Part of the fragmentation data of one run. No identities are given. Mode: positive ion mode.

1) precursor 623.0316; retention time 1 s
331.952 12
393.971 21
413.976 15
455.988 24
475.996 23
477.988 42
540.006 100
541.011 12
558.017 32
623.032 95

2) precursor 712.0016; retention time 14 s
106.951 10
158.964 17
174.939 17
216.928 10
226.953 100
242.925 44
305.957 14
362.927 14
430.911 22
622.033 15

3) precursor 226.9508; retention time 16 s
112.050 4
114.060 18
116.040 4
124.069 5
126.091 5
136.048 3
142.087 100
156.088 4
170.089 7
171.079 4

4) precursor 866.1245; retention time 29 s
245.097 100
246.108 11
247.100 5
263.102 3
307.935 3
446.014 3
553.093 3
641.957 3
644.017 37
645.011 8

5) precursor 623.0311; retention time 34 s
393.968 19
413.978 13
415.973 16
455.988 20
475.989 20
477.991 43
540.006 100
541.010 12
558.015 34
623.031 97

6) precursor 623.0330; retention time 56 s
331.952 13
393.971 27
413.974 17
415.969 18
455.990 23
475.993 25
477.989 41
540.007 94
558.020 37
623.032 100

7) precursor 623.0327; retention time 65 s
393.969 22
413.978 14
415.974 12
455.988 19
475.993 24
477.991 42
540.004 100
541.011 13
558.018 29
623.032 95

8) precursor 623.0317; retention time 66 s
393.969 22
413.977 16
415.974 15
455.987 20
475.995 24
477.988 40
540.005 100
541.008 11
558.015 33
623.032 88

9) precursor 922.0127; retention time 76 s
267.086 4
499.067 4
554.125 4
736.003 4
784.406 4
922.016 100

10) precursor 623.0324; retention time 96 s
331.953 12
393.971 24
413.981 14
415.972 16
455.986 20
475.997 24
477.988 46
540.007 99
558.020 29
623.031 100

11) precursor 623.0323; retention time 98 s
331.953 15
393.972 25
413.976 15
415.971 13
455.983 18
475.992 22
477.989 41
540.006 100
558.016 30
623.033 97

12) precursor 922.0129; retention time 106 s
643.994 4
922.019 100

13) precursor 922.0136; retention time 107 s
545.664 3
588.940 3
790.008 4
922.017 100

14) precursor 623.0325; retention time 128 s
331.954 13
393.970 23
413.974 14
455.985 19
475.993 23
477.989 39
540.006 100
541.016 12
558.019 31
623.034 90

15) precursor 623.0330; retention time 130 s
393.971 20
413.976 15
415.971 15
455.985 22
475.992 21
477.988 41
540.006 100
541.006 12
558.014 34
623.034 98

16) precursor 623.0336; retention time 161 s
331.952 13
393.971 25
413.978 15
415.974 11
455.986 21
475.993 24
477.990 40
540.008 100
558.017 33
623.034 87

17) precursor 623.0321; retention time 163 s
393.970 21
413.976 15
415.971 19
455.986 23
475.995 30
477.991 45
540.006 100
541.006 16
558.015 33
623.031 86

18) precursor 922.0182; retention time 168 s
301.074 15
302.075 5
363.078 7
560.117 5
564.083 5
661.339 5
790.007 5
922.015 100

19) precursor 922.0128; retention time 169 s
205.030 4
301.057 8
302.121 4
307.172 5
320.051 4
411.996 5
562.261 5
922.015 100

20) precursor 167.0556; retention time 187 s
99.959 17
109.059 16
130.022 18
133.012 59
134.020 27
149.050 18
150.041 20
151.019 100
153.007 26
167.053 53

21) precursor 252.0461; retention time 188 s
206.976 7
209.024 8
227.034 76
228.031 9
229.031 11
231.009 100
232.009 20
236.985 9
243.003 12
249.020 35

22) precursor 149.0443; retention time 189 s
97.005 31
107.056 35
110.014 32
115.002 100
121.041 31
133.018 72
134.015 94
139.033 31
149.046 52

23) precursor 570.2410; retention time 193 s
486.165 1
498.191 2
504.178 1
516.198 2
534.215 4
535.223 2
552.231 14
553.237 4
554.229 2
570.240 100

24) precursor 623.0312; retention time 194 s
393.969 21
413.978 12
415.972 14
455.986 19
475.993 24
477.990 33
540.007 100
541.012 13
558.017 34
623.032 82

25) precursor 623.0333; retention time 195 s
393.973 25
413.977 17
415.973 16
455.989 20
475.993 25
477.987 46
540.005 100
541.009 13
558.018 38
623.032 92

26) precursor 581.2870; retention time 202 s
126.023 15
173.135 11
224.127 7
337.254 7
438.270 10
456.270 32
457.277 18
462.269 9
563.272 13
581.289 100

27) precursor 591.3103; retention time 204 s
126.021 2
208.066 1
233.147 2
448.279 3
466.295 34
467.298 8
468.295 2
573.292 3
574.307 2
591.309 100

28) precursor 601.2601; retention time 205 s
126.021 3
178.054 4
244.099 3
458.234 16
459.238 5
476.245 33
477.250 10
583.249 11
584.250 4
601.260 100

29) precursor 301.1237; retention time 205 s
126.020 67
227.118 30
228.096 14
233.152 9
240.093 11
241.097 39
255.113 100
256.098 48
257.099 9
283.104 20

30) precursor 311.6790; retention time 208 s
108.010 19
126.000 12
126.020 100
127.018 5
128.017 8
155.084 6
223.143 5
255.110 6
265.189 7
297.123 6

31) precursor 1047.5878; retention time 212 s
335.234 25
450.267 52
460.251 90
461.254 30
462.266 100
463.268 31
478.262 43
480.278 69
498.288 63
516.296 26

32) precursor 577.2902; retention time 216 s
126.023 59
199.154 15
208.062 22
211.147 14
227.142 15
337.254 28
452.276 37
462.266 35
559.283 25
577.295 100

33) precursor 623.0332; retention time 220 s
393.971 22
413.978 14
415.974 13
455.986 18
475.993 23
477.989 36
540.006 96
541.009 12
558.018 33
623.031 100

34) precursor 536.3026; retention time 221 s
148.004 100
227.147 15
336.240 22
365.277 14
383.293 30
413.263 16
461.256 16
462.264 19
484.246 40
502.266 14

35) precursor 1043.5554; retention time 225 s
460.251 26
462.265 51
476.245 22
478.261 100
479.263 28
480.270 23
494.256 18
496.270 46
514.283 36
532.294 22

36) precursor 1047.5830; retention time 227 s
460.249 30
462.265 39
463.270 13
478.260 100
479.266 32
480.275 27
496.271 43
498.284 16
514.281 29
532.291 15

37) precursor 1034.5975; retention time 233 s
337.251 12
462.266 100
463.269 32
464.267 9
480.276 50
481.280 15
498.287 35
499.290 11
516.297 14
1031.593 10

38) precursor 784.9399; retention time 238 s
337.253 19
462.266 97
463.269 30
480.280 42
481.283 13
498.290 21
502.262 11
520.273 26
538.281 100
539.284 32

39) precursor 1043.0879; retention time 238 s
462.268 66
463.271 18
480.276 68
498.288 67
499.288 20
516.297 42
538.281 100
539.283 28
1031.594 41
1032.603 24

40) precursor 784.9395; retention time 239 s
337.251 13
462.267 91
463.271 29
480.278 33
481.281 10
498.288 21
502.257 11
520.272 23
538.280 100
539.285 34

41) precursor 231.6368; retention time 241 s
108.010 15
109.100 15
126.022 100
131.089 19
143.080 15
145.097 20
147.113 15
159.116 22
185.131 21
199.151 16

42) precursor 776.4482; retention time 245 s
337.251 17
338.256 5
462.266 100
463.269 32
464.266 9
480.276 46
481.280 14
498.287 26
499.290 8
516.297 10

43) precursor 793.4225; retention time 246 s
337.249 20
338.258 9
462.265 100
463.269 25
464.262 8
480.276 34
481.278 13
498.284 14
500.216 14
538.279 25

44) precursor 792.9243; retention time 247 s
337.252 32
462.266 100
463.268 32
464.260 10
480.280 34
481.281 10
498.287 20
500.216 15
538.278 21
554.248 8

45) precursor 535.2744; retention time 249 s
148.003 33
337.254 43
395.253 20
413.265 27
462.267 100
463.268 32
480.280 14
484.250 33
502.256 31
520.271 22

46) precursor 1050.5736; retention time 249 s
462.265 64
463.268 21
480.279 51
481.284 22
498.291 61
499.288 18
516.297 34
538.282 100
539.283 19
1031.590 19

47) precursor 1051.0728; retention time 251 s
462.269 71
463.269 23
480.281 67
481.281 14
498.290 69
516.302 39
517.305 15
538.283 100
539.288 23
1031.604 24

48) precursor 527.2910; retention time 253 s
148.004 53
319.238 19
337.251 46
395.244 22
413.261 43
462.267 100
463.269 29
484.247 37
502.261 40
520.270 42

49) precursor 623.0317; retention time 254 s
393.970 24
413.976 16
415.972 15
455.987 19
475.992 24
477.990 44
540.006 100
541.009 14
558.015 34
623.032 100

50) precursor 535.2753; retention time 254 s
148.003 43
337.251 37
395.255 20
413.265 26
462.265 100
463.270 33
484.247 42
500.208 11
502.257 33
520.270 22

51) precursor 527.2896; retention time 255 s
148.003 41
337.251 55
413.263 28
462.267 100
463.271 30
480.278 17
484.246 47
502.262 45
503.267 18
520.269 41

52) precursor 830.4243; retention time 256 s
227.117 10
255.114 10
287.136 28
297.120 36
315.132 100
316.137 20
337.251 18
462.266 74
463.270 19
480.277 11

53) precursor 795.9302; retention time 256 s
337.248 20
462.267 100
463.271 37
464.272 16
480.276 31
498.287 16
500.217 14
538.278 60
539.286 24
560.264 15

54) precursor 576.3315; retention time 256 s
126.023 10
208.064 16
227.139 17
227.184 9
319.243 10
337.252 41
338.254 17
462.268 100
463.271 22
480.268 14

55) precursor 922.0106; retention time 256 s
337.259 17
338.250 6
462.267 83
463.278 27
464.268 8
480.273 26
481.271 11
498.286 14
499.289 8
922.020 100

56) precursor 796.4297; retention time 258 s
337.252 24
462.265 100
463.271 31
464.267 15
480.275 45
498.286 17
520.264 19
538.282 94
539.286 28
560.267 23

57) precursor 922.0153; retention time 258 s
319.236 7
337.258 21
338.251 11
406.295 10
462.264 100
463.270 26
464.273 13
480.275 22
498.262 13
922.007 86

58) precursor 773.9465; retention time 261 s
337.253 16
338.254 6
462.267 100
463.271 31
464.264 11
480.278 54
481.275 12
498.286 26
499.300 6
516.292 11

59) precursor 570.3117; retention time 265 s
148.001 80
157.102 76
253.197 88
267.174 82
281.190 94
375.266 78
391.262 87
393.279 100
502.297 76
518.318 75

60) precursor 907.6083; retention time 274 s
337.251 10
354.278 47
355.281 11
372.288 34
390.300 10
408.309 20
464.281 100
465.285 30
482.293 20
500.302 18

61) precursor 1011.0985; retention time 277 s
462.266 16
464.282 100
465.284 27
482.293 50
483.293 17
500.303 92
501.306 23
522.286 93
523.290 30
999.606 14

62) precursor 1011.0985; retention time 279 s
462.266 16
464.282 100
465.285 25
482.293 49
483.297 15
500.302 85
501.307 24
522.285 90
523.289 28
999.602 14

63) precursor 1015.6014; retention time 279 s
462.268 43
463.271 13
464.281 100
465.284 33
466.283 10
480.277 16
482.292 24
500.303 22
522.283 28
523.288 12

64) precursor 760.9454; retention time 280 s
464.281 100
465.284 29
466.283 9
482.290 17
486.263 9
500.304 16
504.273 22
505.283 9
522.285 80
523.289 26

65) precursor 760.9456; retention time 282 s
397.270 9
464.282 100
465.287 33
482.293 17
486.257 8
500.305 13
504.273 25
505.278 7
522.284 75
523.290 22

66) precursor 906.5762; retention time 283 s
339.266 5
354.272 3
464.281 100
465.284 28
466.281 9
482.293 15
483.293 4
500.304 11
501.305 3

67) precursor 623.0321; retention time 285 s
331.952 14
393.970 27
413.978 17
415.973 16
455.989 22
475.992 26
477.989 39
540.007 100
558.017 35
623.031 97

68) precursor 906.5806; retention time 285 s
339.268 8
354.280 9
355.280 3
372.287 5
464.283 100
465.284 30
466.284 7
482.285 11
500.305 9
501.305 3

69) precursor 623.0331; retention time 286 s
393.971 27
413.979 17
415.971 15
455.988 22
475.994 25
477.989 40
540.007 100
541.008 14
558.017 33
623.032 99

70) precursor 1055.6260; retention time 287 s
464.280 9
502.298 100
503.300 33
504.302 10
520.307 48
521.312 16
538.317 49
539.320 16
556.330 42
557.331 13

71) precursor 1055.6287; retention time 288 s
377.282 7
502.297 100
503.301 33
504.298 9
520.308 45
521.310 16
538.319 44
539.322 14
556.329 34
557.335 11

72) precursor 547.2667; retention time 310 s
126.022 8
142.938 100
213.163 5
255.206 5
267.171 6
379.301 4
427.319 11
544.270 7
545.249 4
547.260 21

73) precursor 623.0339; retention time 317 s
331.954 14
393.972 26
413.975 13
415.976 17
455.987 18
475.993 21
477.988 43
540.006 92
558.017 38
623.033 100

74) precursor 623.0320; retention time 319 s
331.954 10
393.970 20
413.976 11
415.969 11
455.987 17
475.994 22
477.984 34
540.008 100
558.018 29
623.033 88

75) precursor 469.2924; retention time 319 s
171.079 10
173.098 11
173.131 10
184.072 14
351.284 10
351.301 11
369.303 12
395.293 9
453.292 9
469.291 100

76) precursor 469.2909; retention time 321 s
145.096 27
159.117 21
199.151 35
227.182 18
253.198 15
254.201 17
352.311 18
369.316 17
453.295 23
469.296 100

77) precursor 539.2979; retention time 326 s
148.002 33
184.073 36
379.300 8
395.250 11
413.260 9
441.329 15
459.344 100
460.346 28
484.240 11
504.313 8

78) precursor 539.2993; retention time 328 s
148.001 15
184.072 100
185.076 5
413.268 9
441.334 12
442.334 6
459.345 46
460.349 13
484.244 5
502.252 4

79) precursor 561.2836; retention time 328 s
109.100 11
142.939 100
146.979 15
148.004 16
175.146 12
184.075 24
206.053 37
378.243 16
464.298 14
526.297 15

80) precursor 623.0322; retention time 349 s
393.971 23
413.977 17
415.971 14
455.986 16
475.994 22
477.987 45
540.006 100
541.011 14
558.016 36
623.034 96

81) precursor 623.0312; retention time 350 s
331.953 14
393.970 25
413.984 11
415.971 16
455.987 18
475.994 19
477.987 35
540.006 83
558.015 35
623.033 100

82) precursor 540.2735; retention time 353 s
146.983 11
148.006 17
184.072 26
337.257 8
395.251 9
483.249 15
484.257 11
502.252 12
503.277 9
540.274 100

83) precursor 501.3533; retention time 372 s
120.961 4
126.020 7
147.115 5
163.015 4
208.060 4
459.245 6
464.283 16
482.306 4
499.340 8
501.353 100

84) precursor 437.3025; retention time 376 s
133.063 30
157.062 100
159.080 39
197.097 27
201.166 14
211.110 23
225.127 28
239.141 15
253.159 22
437.305 30

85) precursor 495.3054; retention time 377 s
104.105 26
124.990 10
184.073 100
185.134 8
209.151 10
211.153 12
429.195 8
493.270 16
493.300 13
495.310 88

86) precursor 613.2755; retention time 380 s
156.067 2
301.142 29
302.143 5
333.216 2
335.124 100
335.223 3
336.043 2
336.126 16
337.107 4
337.226 4

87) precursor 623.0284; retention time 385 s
393.971 31
413.977 16
415.969 15
455.991 16
475.996 24
477.988 45
540.006 85
541.005 12
558.019 37
623.033 100

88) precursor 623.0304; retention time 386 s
393.968 20
413.979 16
415.970 14
455.988 17
475.998 20
477.985 33
540.006 100
541.019 11
558.018 29
623.031 88

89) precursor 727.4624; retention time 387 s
154.970 1
157.103 1
184.074 3
196.108 1
301.146 2
335.108 1
337.009 1
429.282 1
637.182 1
727.460 100

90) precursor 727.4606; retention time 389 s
104.104 2
184.073 6
213.154 2
301.137 2
321.156 2
354.270 2
492.230 2
505.234 2
546.336 2
727.462 100

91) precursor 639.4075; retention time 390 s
124.999 2
158.970 1
184.073 10
226.959 3
285.035 1
301.141 2
331.221 5
335.136 1
513.284 2
639.405 100

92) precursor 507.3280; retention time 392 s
127.038 2
171.063 2
184.074 4
232.085 2
336.333 2
367.275 2
367.311 6
368.326 3
421.219 5
507.326 100

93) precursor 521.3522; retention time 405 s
104.103 17
145.095 7
147.998 16
149.007 8
184.016 7
184.073 100
190.922 8
341.297 8
486.254 8
521.345 41

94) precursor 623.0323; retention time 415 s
184.071 15
393.970 26
413.980 15
455.986 26
475.998 32
477.991 35
540.004 89
541.008 15
558.017 32
623.034 100

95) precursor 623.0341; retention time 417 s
393.971 24
413.974 14
415.974 13
455.989 22
475.996 20
477.991 46
540.004 100
541.008 13
558.016 30
623.033 84

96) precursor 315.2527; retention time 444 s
184.018 5
184.044 9
184.074 100
185.072 12
185.141 4
206.195 5
208.101 4
208.207 59
209.206 9
236.255 5

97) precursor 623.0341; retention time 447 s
331.953 19
351.963 15
393.970 30
413.973 17
455.984 26
475.999 24
477.988 51
540.006 100
558.015 42
623.032 93

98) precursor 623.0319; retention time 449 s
393.969 17
413.977 12
415.974 16
455.989 26
475.990 18
477.985 34
540.005 87
541.013 10
558.016 36
623.029 100

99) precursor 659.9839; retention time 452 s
160.054 3
174.955 3
184.073 100
185.075 13
186.081 3
254.967 3
279.174 4
481.403 3
531.312 4
657.409 4

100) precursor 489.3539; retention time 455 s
251.112 1
377.257 1
419.296 1
423.208 1
471.348 13
472.301 2
472.344 3
487.223 1
487.330 4
489.355 100

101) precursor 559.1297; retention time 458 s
122.066 2
216.926 1
225.048 2
226.076 1
295.130 1
301.031 1
301.067 1
359.031 1
559.129 100

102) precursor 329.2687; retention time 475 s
109.102 11
184.071 100
185.075 14
206.188 6
234.183 6
234.224 18
236.237 33
237.239 6
264.235 5
264.269 5

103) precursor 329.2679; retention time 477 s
124.999 20
184.074 100
185.081 6
208.205 3
234.215 4
235.229 3
236.236 49
237.241 14
238.245 4
264.255 5

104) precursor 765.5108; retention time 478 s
146.982 42
184.075 18
514.453 98
515.382 9
515.463 31
638.454 100
639.449 27
640.454 12
697.524 70
698.532 24

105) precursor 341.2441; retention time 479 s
100.012 7
125.002 20
184.073 100
185.073 24
208.203 13
209.203 9
236.238 54
237.236 30
264.256 10
265.263 7

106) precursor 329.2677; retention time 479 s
95.086 5
124.999 7
184.073 100
185.075 11
208.201 7
234.216 5
236.237 55
237.240 12
264.275 7
304.288 4

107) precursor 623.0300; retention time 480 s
393.970 23
413.978 15
415.970 17
455.990 22
475.990 34
477.990 46
540.007 98
541.005 15
558.020 25
623.034 100

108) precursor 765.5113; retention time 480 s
146.980 23
184.072 28
514.397 19
514.456 98
515.464 28
638.445 100
639.452 32
640.456 9
697.529 56
698.536 32

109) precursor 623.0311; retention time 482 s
331.956 14
393.970 20
413.979 14
415.967 29
455.986 28
475.991 34
477.979 40
540.007 100
558.016 37
623.032 86

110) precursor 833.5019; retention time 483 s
146.979 33
184.073 88
514.414 27
514.458 100
515.456 34
638.401 32
638.455 94
639.455 44
652.607 23
697.531 88

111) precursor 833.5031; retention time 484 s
146.981 31
184.073 99
514.460 65
638.453 100
639.455 35
640.453 18
652.594 23
697.525 70
698.519 23
776.603 20

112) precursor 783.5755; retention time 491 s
146.982 5
184.072 64
189.017 6
301.143 8
310.931 6
391.313 5
393.295 100
394.301 21
413.264 50
414.270 16

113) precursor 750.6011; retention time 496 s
184.072 4
189.015 4
216.931 4
226.954 4
301.093 4
301.141 11
302.144 4
413.264 100
414.268 20
415.268 3

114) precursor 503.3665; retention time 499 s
162.045 4
163.032 3
164.915 2
184.890 11
429.293 3
429.325 3
464.294 2
471.343 5
501.368 3
503.370 100

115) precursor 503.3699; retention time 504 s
162.037 7
184.891 18
186.888 5
252.875 19
444.303 5
471.337 7
472.337 7
501.386 13
503.364 100

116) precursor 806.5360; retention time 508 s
164.019 7
184.069 30
226.956 24
404.901 10
626.598 13
738.430 9
738.540 100
739.470 8
739.555 63
740.561 16

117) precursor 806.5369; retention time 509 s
146.983 8
184.078 42
200.955 23
226.941 15
352.911 8
441.254 7
738.549 100
739.552 34
740.564 9
741.558 9

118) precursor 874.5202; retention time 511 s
184.075 7
200.952 9
226.947 24
270.970 11
362.926 6
462.878 6
738.414 6
738.549 100
739.495 11
739.556 31

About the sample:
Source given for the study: animalia
Acquired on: maXis
Preparation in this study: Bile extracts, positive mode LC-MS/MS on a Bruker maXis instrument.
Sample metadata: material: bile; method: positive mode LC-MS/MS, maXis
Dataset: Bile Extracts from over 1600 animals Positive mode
